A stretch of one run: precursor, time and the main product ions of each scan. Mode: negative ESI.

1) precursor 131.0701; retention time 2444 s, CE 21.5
# Product m/z,int
85.065,9
87.044,33
98.938,6
99.924,35
113.925,100
131.070,14

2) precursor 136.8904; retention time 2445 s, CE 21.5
# Product m/z,int
93.033,5
136.890,100

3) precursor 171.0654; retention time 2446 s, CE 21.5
# Product m/z,int
74.969,7
109.065,12
111.080,8
127.075,100
127.112,11
136.891,17
171.066,23

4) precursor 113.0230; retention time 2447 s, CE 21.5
# Product m/z,int
68.994,100

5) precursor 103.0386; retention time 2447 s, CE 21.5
# Product m/z,int
57.033,100
57.039,13
59.012,16
99.924,38
100.924,90
103.038,36

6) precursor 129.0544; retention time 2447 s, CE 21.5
# Product m/z,int
71.090,62
71.094,37
84.984,47
85.028,66
99.924,100
101.022,22
129.054,20

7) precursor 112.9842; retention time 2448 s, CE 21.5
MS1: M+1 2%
# Product m/z,int
68.994,100
112.984,10

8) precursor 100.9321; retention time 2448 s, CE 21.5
# Product m/z,int
99.924,26
100.898,1
100.925,23
100.932,100
100.963,1

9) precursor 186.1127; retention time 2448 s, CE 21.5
# Product m/z,int
70.892,14
125.096,64
142.094,3
142.897,6
158.892,8
186.113,100

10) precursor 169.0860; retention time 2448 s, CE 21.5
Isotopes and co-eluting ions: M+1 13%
# Product m/z,int
71.049,4
97.065,5
125.060,6
125.096,100
134.893,13
169.086,40

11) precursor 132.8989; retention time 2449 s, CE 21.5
# Product m/z,int
100.932,7
115.919,100
132.899,4

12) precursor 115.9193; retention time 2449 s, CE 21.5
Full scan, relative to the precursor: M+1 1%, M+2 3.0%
# Product m/z,int
70.175,1
70.180,1
99.924,11
115.919,100

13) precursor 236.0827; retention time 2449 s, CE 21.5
# Product m/z,int
87.924,27
91.930,25
103.919,40
104.919,13
122.943,13
123.946,16
145.930,26
174.009,28
176.025,69
178.040,100
188.137,13
190.928,15
199.850,21
200.851,25
222.164,13
233.258,16
236.084,22

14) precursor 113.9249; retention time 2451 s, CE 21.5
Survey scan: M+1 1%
# Product m/z,int
68.994,13
69.998,11
97.930,10
113.925,100

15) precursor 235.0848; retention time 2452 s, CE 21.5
# Product m/z,int
70.073,100
90.932,14
103.919,15
112.975,10
134.893,25
145.015,25
146.958,13
147.927,11
173.011,19
199.850,62

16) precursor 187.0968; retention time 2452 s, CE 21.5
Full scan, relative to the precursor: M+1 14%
# Product m/z,int
59.012,2
70.895,4
70.899,4
125.096,47
126.099,2
142.897,4
143.898,7
158.892,7
159.893,7
169.086,2
187.097,100

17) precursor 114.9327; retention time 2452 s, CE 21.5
# Product m/z,int
68.994,4
71.092,4
97.930,11
99.924,71
114.933,100

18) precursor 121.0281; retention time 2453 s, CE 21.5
# Product m/z,int
71.087,9
71.091,12
88.933,5
94.028,4
121.028,100

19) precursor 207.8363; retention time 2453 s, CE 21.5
# Product m/z,int
51.931,19
68.096,18
70.039,19
70.989,100
127.868,43
163.846,62

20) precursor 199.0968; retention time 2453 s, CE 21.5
# Product m/z,int
50.973,12
96.925,65
97.930,23
99.925,37
108.925,15
110.941,100
126.894,16
152.915,39
154.894,23
154.932,23
155.106,68
155.892,20
156.894,51
170.940,18
182.860,22
199.097,92

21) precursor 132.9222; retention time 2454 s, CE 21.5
# Product m/z,int
100.932,9
115.919,100
116.920,4
132.922,20

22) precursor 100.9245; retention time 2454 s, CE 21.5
# Product m/z,int
99.924,29
100.902,1
100.925,25
100.932,100
100.965,1

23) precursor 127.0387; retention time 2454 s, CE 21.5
# Product m/z,int
83.049,100
97.880,39
127.039,72

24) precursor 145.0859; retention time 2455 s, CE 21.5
# Product m/z,int
99.924,8
100.932,72
101.932,8
115.919,100
116.920,9

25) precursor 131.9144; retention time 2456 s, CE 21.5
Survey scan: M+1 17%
# Product m/z,int
99.924,7
100.932,6
115.919,100

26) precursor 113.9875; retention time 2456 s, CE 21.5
# Product m/z,int
61.067,6
68.994,100
69.998,92
70.877,38
70.881,9
97.930,93
110.992,5
113.988,17

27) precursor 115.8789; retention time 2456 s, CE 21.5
# Product m/z,int
70.628,15
99.924,100

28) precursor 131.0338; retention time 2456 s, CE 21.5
# Product m/z,int
85.064,8
87.044,21
98.938,7
99.924,24
113.022,4
113.925,100
131.034,12

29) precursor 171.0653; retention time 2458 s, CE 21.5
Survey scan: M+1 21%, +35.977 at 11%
# Product m/z,int
99.080,13
109.065,13
111.080,10
116.149,9
127.075,100
127.111,18
153.091,10
171.065,40

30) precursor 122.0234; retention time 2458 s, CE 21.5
# Product m/z,int
52.962,8
71.007,10
71.071,10
94.028,35
122.024,100

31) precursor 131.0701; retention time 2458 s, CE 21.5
# Product m/z,int
85.064,6
87.044,29
98.938,4
99.924,41
113.925,100
131.070,18

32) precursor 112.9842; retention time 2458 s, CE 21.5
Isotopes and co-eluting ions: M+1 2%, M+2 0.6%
# Product m/z,int
68.994,100
112.984,9

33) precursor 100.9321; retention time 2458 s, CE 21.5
# Product m/z,int
99.924,27
100.899,1
100.925,23
100.932,100

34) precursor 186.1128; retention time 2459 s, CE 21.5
# Product m/z,int
99.924,5
125.096,58
139.088,3
139.888,3
142.897,6
158.892,10
186.113,100

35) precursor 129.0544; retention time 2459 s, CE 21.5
# Product m/z,int
71.054,100
75.004,20
84.937,19
84.984,40
85.028,59
99.924,86
101.022,21
106.137,20
129.055,20

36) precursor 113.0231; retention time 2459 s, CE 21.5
# Product m/z,int
68.994,100

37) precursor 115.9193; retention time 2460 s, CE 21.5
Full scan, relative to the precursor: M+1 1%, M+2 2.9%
# Product m/z,int
70.178,3
99.924,11
115.919,100

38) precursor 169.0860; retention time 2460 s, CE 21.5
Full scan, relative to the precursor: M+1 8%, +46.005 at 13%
# Product m/z,int
71.022,21
71.049,7
123.080,5
125.060,7
125.096,100
169.086,38

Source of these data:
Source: Solanum lycopersicum
Instrument: Thermo Q Exactive Plus Orbitrap
Preparation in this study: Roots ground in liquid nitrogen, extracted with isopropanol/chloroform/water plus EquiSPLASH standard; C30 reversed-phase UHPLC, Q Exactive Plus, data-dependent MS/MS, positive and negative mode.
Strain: Moneymaker
Material: roots
Treatment: hypoxia (48 h waterlogging)
Extract: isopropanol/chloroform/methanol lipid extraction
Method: C30 reversed phase, negative mode
Dataset: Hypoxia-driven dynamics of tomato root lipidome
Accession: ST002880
